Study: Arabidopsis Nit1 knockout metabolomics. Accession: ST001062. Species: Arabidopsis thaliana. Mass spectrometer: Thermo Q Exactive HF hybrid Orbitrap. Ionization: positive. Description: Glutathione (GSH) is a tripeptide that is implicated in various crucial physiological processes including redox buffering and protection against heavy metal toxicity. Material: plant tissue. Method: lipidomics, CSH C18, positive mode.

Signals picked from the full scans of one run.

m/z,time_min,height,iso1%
828.6935,6.94,1.1e6,49
656.6197,6.94,7.5e5,40
247.1668,6.94,5.8e5,10
678.6026,6.94,4.7e5,-
756.6360,6.94,4.7e5,50
812.6176,6.94,4.5e5,52
214.0742,6.95,5.9e5,-
887.5694,6.96,1.0e6,50
805.6117,6.96,4.6e5,-
668.6194,6.96,4.5e5,-
901.5487,6.97,2.3e6,61
131.1625,6.97,1.9e6,-
413.2667,6.97,1.5e6,-
923.5300,6.97,5.7e5,70
226.9516,6.98,4.5e5,-
603.5344,6.99,6.5e5,38
666.6049,6.99,6.5e5,48
659.5025,6.99,6.3e5,52
141.0006,7.01,4.5e6,-
214.1020,7.01,1.3e6,-
219.0478,7.01,7.5e5,10
664.5880,7.02,1.4e6,42
669.5439,7.02,8.9e5,46
848.6166,7.03,1.9e6,52
648.5360,7.03,8.8e5,49
821.6801,7.03,7.4e5,53
906.7017,7.03,6.2e5,50
870.5981,7.03,5.5e5,-
494.5302,7.05,9.1e5,40
816.7240,7.06,1.9e6,60
822.6001,7.07,3.9e6,57
806.5344,7.07,1.7e6,41
868.6811,7.07,1.2e6,58
880.6858,7.08,2.4e6,64
858.7043,7.08,1.9e6,47
844.5810,7.08,1.1e6,54
679.6187,7.09,9.2e5,57
1031.7167,7.10,6.2e5,63
737.6221,7.10,5.2e5,60
789.6162,7.11,2.8e6,57
798.6407,7.11,2.5e6,62
749.6228,7.11,1.7e6,50
804.6005,7.11,1.0e6,-
1024.7594,7.11,8.5e5,81
746.6098,7.12,1.4e6,-
411.7863,7.12,1.1e6,57
281.1653,7.12,8.1e5,-
803.5965,7.13,1.4e6,-
805.6845,7.15,3.0e6,65
680.7039,7.15,9.6e5,45
434.8254,7.15,8.6e5,58
615.5807,7.15,8.3e5,50
828.7608,7.15,5.1e5,58
747.6814,7.16,4.3e6,60
765.6918,7.16,2.2e6,62
800.7290,7.16,1.9e6,64
697.6296,7.16,6.8e5,52
845.6278,7.18,1.8e6,54
1057.7327,7.18,6.4e5,73
470.4362,7.19,4.5e6,34
366.2643,7.19,1.7e6,-
818.2261,7.19,8.8e5,74
688.6226,7.19,7.3e5,41
1052.7777,7.19,5.8e5,71
810.6766,7.19,4.8e5,60
787.6006,7.20,4.2e6,55
840.6724,7.20,3.2e6,53
666.6399,7.20,1.7e6,50
448.8409,7.20,1.0e6,52
214.1019,7.21,1.3e6,-
640.6239,7.22,1.3e6,43
896.6735,7.22,7.4e5,-
886.6542,7.22,6.6e5,-
652.6247,7.22,5.8e5,-
765.6169,7.23,1.9e6,65
708.6507,7.23,1.1e6,43
304.2097,7.24,9.7e5,-
878.7108,7.24,1.0e6,-
865.5153,7.24,6.1e5,-
910.5299,7.24,5.7e5,-
872.1258,7.24,5.1e5,-
218.1470,7.25,5.2e6,-
904.9219,7.25,9.9e5,-
841.9337,7.25,8.9e5,-
218.6420,7.25,6.2e5,-
870.5655,7.26,1.5e6,-
856.5494,7.26,1.4e6,87
864.5475,7.26,1.3e6,-
812.5587,7.26,1.2e6,-
872.0493,7.26,1.1e6,58
865.5383,7.26,7.7e5,-
879.7008,7.26,6.5e5,-
872.7321,7.26,7.5e5,-
871.7308,7.29,1.3e6,-
840.9561,7.29,8.1e5,-
878.6933,7.29,7.6e5,-
995.7781,7.29,6.4e5,-
872.0334,7.29,5.9e5,-
871.0912,7.29,5.5e5,-
904.9531,7.29,4.7e5,-
828.6914,7.29,2.0e6,53
871.4454,7.29,1.6e6,63
978.7532,7.29,1.5e6,64
784.5477,7.29,1.3e6,-
593.2765,7.29,1.0e6,-
894.6580,7.29,7.9e5,-
850.5982,7.30,2.8e6,54
868.6459,7.30,1.3e6,71
209.0810,7.30,9.9e5,-
909.5282,7.30,9.7e5,-
896.5633,7.30,6.0e5,-
575.5046,7.30,5.6e5,-
425.8016,7.31,3.2e6,62
412.2871,7.31,4.6e5,-
620.5769,7.31,5.1e6,48
882.6442,7.31,1.5e6,57
704.6171,7.31,1.2e6,52
424.7942,7.31,5.9e5,-
747.6812,7.32,1.2e6,69
840.6457,7.32,1.1e6,45
898.7349,7.34,1.4e6,55
805.6837,7.34,7.0e5,58
413.2666,7.34,1.6e6,21
920.7170,7.34,9.6e5,56
226.9516,7.34,4.8e5,-
411.7862,7.34,4.6e5,-
214.0803,7.35,1.6e6,-
214.0713,7.35,5.0e5,-
163.1330,7.36,1.9e6,10
787.6009,7.36,3.6e6,61
721.5970,7.36,1.2e6,43
901.5482,7.37,1.1e6,56
595.6508,7.37,9.8e5,55
214.0742,7.37,5.5e5,-
530.5283,7.37,4.6e5,51
814.6329,7.38,2.2e6,52
608.5413,7.38,7.3e5,51
279.1527,7.39,6.5e5,-
810.6786,7.39,5.7e5,-
710.6668,7.40,3.5e6,48
859.6434,7.40,3.3e6,67
765.6177,7.40,9.1e5,65
819.6258,7.41,8.1e5,59
413.8018,7.41,6.2e5,-
397.3833,7.42,3.2e6,25
208.0566,7.42,1.6e6,-
208.3067,7.42,1.4e6,43
859.2520,7.42,1.3e6,-
883.2514,7.42,1.3e6,72
860.2524,7.42,1.2e6,69
208.5562,7.42,1.1e6,18
208.0630,7.42,1.0e6,-
833.1494,7.42,9.9e5,-
833.3350,7.42,9.1e5,-
208.3130,7.42,8.0e5,43
304.2089,7.42,7.3e5,-
208.5625,7.42,6.4e5,-
817.2177,7.42,6.2e5,78
894.0278,7.42,5.5e5,90
808.5496,7.43,4.7e6,52
620.5312,7.43,3.4e6,-
217.8895,7.43,3.2e6,18
217.8964,7.43,2.0e6,-
218.1403,7.43,1.9e6,-
218.1470,7.43,1.2e6,-
404.7782,7.43,9.3e5,-
597.5457,7.43,8.9e5,-
163.1330,7.43,1.8e6,-
214.1011,7.44,1.1e6,-
409.3834,7.44,7.8e5,-
313.2740,7.45,9.5e5,-
341.3055,7.45,9.0e5,-
162.1490,7.45,8.6e5,-
621.5346,7.45,8.0e5,-
144.1749,7.45,5.7e5,-
593.2764,7.45,5.6e5,-
674.6089,7.45,5.6e5,-
642.6041,7.45,5.3e5,-
149.1327,7.45,5.0e5,-
395.3676,7.45,4.5e5,-
657.5820,7.46,5.9e5,-
162.1532,7.46,5.4e5,-
217.1952,7.46,5.2e5,-
630.5978,7.46,4.0e6,47
785.6637,7.46,2.6e6,27
405.2801,7.46,5.6e5,-
573.4879,7.46,5.0e5,-
214.1056,7.47,6.3e5,-
1000.7585,7.47,5.8e5,76
341.3208,7.47,5.6e5,-
681.6036,7.47,8.9e5,44
784.6595,7.48,4.4e6,-
721.5963,7.48,3.2e6,48
716.6407,7.48,2.4e6,50
575.5039,7.48,1.1e6,25
747.6811,7.48,8.1e5,61
909.5291,7.48,6.0e5,-
1026.7750,7.49,1.4e6,49
870.6960,7.49,1.4e6,58
789.6153,7.49,8.8e5,57
214.0742,7.49,6.0e5,-
214.0803,7.50,1.6e6,-
640.5880,7.52,6.9e5,48
666.6048,7.52,6.6e5,43
645.5437,7.52,6.1e5,38
647.4599,7.53,1.3e6,50
692.6563,7.53,1.2e6,52
714.6378,7.53,7.1e5,40
214.1019,7.53,1.3e6,-
620.5773,7.54,4.0e6,45
646.5930,7.54,8.2e5,47
411.7862,7.56,5.1e5,-
688.6226,7.57,4.1e6,52
680.5988,7.57,9.4e5,-
744.5936,7.58,5.7e5,53
878.7066,7.59,9.0e5,61
856.7254,7.59,6.5e5,63
684.6513,7.60,1.4e6,36
780.6301,7.60,1.1e6,67
706.6337,7.60,1.0e6,-
747.6815,7.60,7.6e5,58
805.6841,7.60,6.6e5,-
163.1330,7.61,1.7e6,-
226.9515,7.61,5.0e5,-
413.2667,7.62,2.0e6,30
317.1152,7.62,5.1e5,12
436.3424,7.62,4.9e5,-
722.6004,7.62,4.6e5,29
847.6434,7.63,3.7e6,55
666.6041,7.64,6.9e5,-
671.5597,7.64,5.5e5,52
842.6879,7.66,4.7e6,57
822.6224,7.66,1.8e6,56
854.6621,7.66,1.5e6,58
383.3676,7.66,9.6e5,20
425.8018,7.66,8.0e5,58
670.6144,7.66,7.3e5,31
899.6059,7.66,7.2e5,60
425.3781,7.66,6.1e5,34
653.5878,7.66,5.3e5,44
635.5763,7.66,4.9e5,58
873.6180,7.66,4.8e5,-
732.6664,7.67,2.7e6,-
413.8017,7.67,1.6e6,55
716.6409,7.67,1.1e6,47
826.5970,7.67,1.0e6,50
209.0811,7.67,9.4e5,-
1000.7580,7.67,9.3e5,70
191.0705,7.67,7.8e5,-
549.4880,7.67,6.6e5,44
861.5705,7.67,6.5e5,-
808.5504,7.67,5.8e5,-
772.6792,7.68,8.1e5,-
191.1069,7.68,4.8e5,-
733.6703,7.69,1.3e6,-
192.1687,7.69,1.0e6,-
854.6879,7.69,6.1e5,78
192.4195,7.69,6.0e5,-
207.1584,7.69,4.9e5,-
850.6309,7.70,4.9e6,56
151.0755,7.70,3.2e6,9
192.1631,7.70,1.5e6,17
772.2738,7.70,9.7e5,80
192.4139,7.70,9.1e5,-
773.2753,7.70,7.8e5,-
774.2737,7.70,6.5e5,48
806.5328,7.70,5.4e5,-
236.1679,7.71,2.4e6,10
522.5614,7.71,2.1e6,41
789.5940,7.71,1.6e6,59
766.6522,7.71,1.4e6,58
769.4897,7.71,6.8e5,53
750.6297,7.71,6.1e5,-
816.7227,7.71,5.4e5,58
908.7172,7.72,3.3e6,50
886.7355,7.72,3.0e6,53
892.2443,7.72,1.7e6,79
872.6177,7.72,7.9e5,-
407.3676,7.72,6.5e5,42
177.1640,7.72,4.9e5,-
409.3836,7.72,4.5e5,-
448.8410,7.73,1.0e6,78
882.0282,7.73,6.5e5,127
630.5982,7.74,3.0e6,48
654.5673,7.74,8.7e5,28
162.1491,7.74,7.9e5,-
896.6732,7.74,6.1e5,70
895.5390,7.74,6.1e5,57
162.1534,7.74,5.1e5,-
214.1019,7.74,1.1e6,-
653.5641,7.76,1.7e6,-
633.5441,7.76,1.1e6,41
628.5888,7.76,5.3e5,47
895.0373,7.76,4.9e5,89
800.7293,7.76,7.1e5,55
805.6841,7.78,4.4e5,62
646.5931,7.79,7.9e5,64
226.9515,7.79,5.0e5,-
131.1625,7.79,2.1e6,-
392.7784,7.79,1.1e6,43
1164.8406,7.79,5.4e5,58
786.5559,7.79,5.1e5,22
821.6273,7.79,4.9e5,-
413.2667,7.80,1.6e6,-
214.0742,7.80,6.5e5,-
214.1014,7.81,1.4e6,-
279.1528,7.81,7.2e5,-
835.6434,7.81,2.6e6,59
784.5498,7.82,3.7e6,51
830.6883,7.83,2.4e6,58
775.6796,7.83,1.2e6,62
395.3677,7.83,7.9e5,34
414.2701,7.83,4.6e5,-
770.7245,7.84,6.2e5,53
694.6727,7.84,4.9e5,51
690.6384,7.87,2.1e6,47
782.6455,7.87,1.6e6,57
1002.7742,7.87,1.5e6,64
854.6647,7.87,1.2e6,62
575.5044,7.87,1.1e6,46
813.6220,7.87,6.5e5,68
425.2903,7.87,5.6e5,-
1032.8413,7.87,5.5e5,71
536.4382,7.87,5.1e5,-
632.5985,7.87,4.4e5,63
131.1630,7.87,1.4e6,-
216.0948,7.88,1.0e6,-
214.1056,7.88,6.0e5,-
710.6665,7.89,3.4e6,53
680.6564,7.89,1.5e6,48
597.4886,7.89,1.5e6,40
595.4729,7.89,1.4e6,36
586.5927,7.89,7.6e5,40
702.6380,7.89,4.5e5,58
212.2379,7.90,5.3e5,-
896.6741,7.90,9.8e5,53
747.6077,7.90,6.7e5,74
749.6233,7.90,5.7e5,-
813.5714,7.90,5.6e5,63
132.1384,7.91,4.9e5,-
712.6734,7.91,4.5e5,-
957.2720,7.93,4.8e6,83
226.5610,7.93,4.3e6,12
226.8110,7.93,3.9e6,-
933.2722,7.93,3.6e6,70
227.0605,7.93,3.6e6,25
907.3450,7.93,2.8e6,91
226.5682,7.93,2.7e6,-
226.8182,7.93,2.5e6,48
227.0678,7.93,2.1e6,25
227.3104,7.93,2.0e6,15
907.1547,7.93,2.0e6,-
908.1526,7.93,1.9e6,56
784.6610,7.93,1.8e6,70
976.3377,7.93,1.4e6,83
732.6477,7.93,1.4e6,56
893.2339,7.93,1.4e6,38
891.2388,7.93,1.4e6,-
892.2394,7.93,1.3e6,-
789.6173,7.93,1.2e6,53
285.0100,7.93,7.7e5,-
226.9516,7.96,6.2e5,-
413.2665,7.98,2.4e6,31
842.6647,7.98,1.2e6,48
436.3426,7.98,6.1e5,-
769.4876,7.98,5.7e5,-
1035.7475,7.98,5.6e5,54
864.6475,7.98,5.3e5,-
167.0341,7.98,5.2e5,-
163.1330,7.99,1.8e6,-
323.1970,7.99,4.6e5,-
922.7329,8.01,2.5e6,68
900.7512,8.01,2.0e6,57
209.0811,8.01,1.0e6,-
636.5723,8.01,5.6e5,-
558.5592,8.02,6.4e5,38
623.6823,8.03,1.1e6,41
867.6481,8.03,5.7e5,65
878.5202,8.03,5.4e5,163
819.6270,8.06,2.9e6,61
670.6368,8.06,2.5e6,37
862.6934,8.06,2.0e6,57
663.5338,8.06,1.9e6,-
784.6608,8.06,9.0e5,67
715.5469,8.06,8.6e5,52
808.5495,8.06,4.6e5,50
883.0369,8.06,1.2e6,119
650.5694,8.06,5.9e5,-
625.5776,8.08,4.2e6,41
160.6479,8.08,1.0e6,-
197.0811,8.08,6.8e5,-
160.6522,8.08,6.8e5,-
151.8888,8.08,6.4e5,-
649.5659,8.08,3.7e6,-
383.3677,8.08,2.4e6,29
669.6155,8.08,8.9e5,-
664.5366,8.08,8.6e5,-
702.6401,8.08,6.0e5,-
160.8988,8.08,4.7e5,-
910.7503,8.08,4.6e5,-
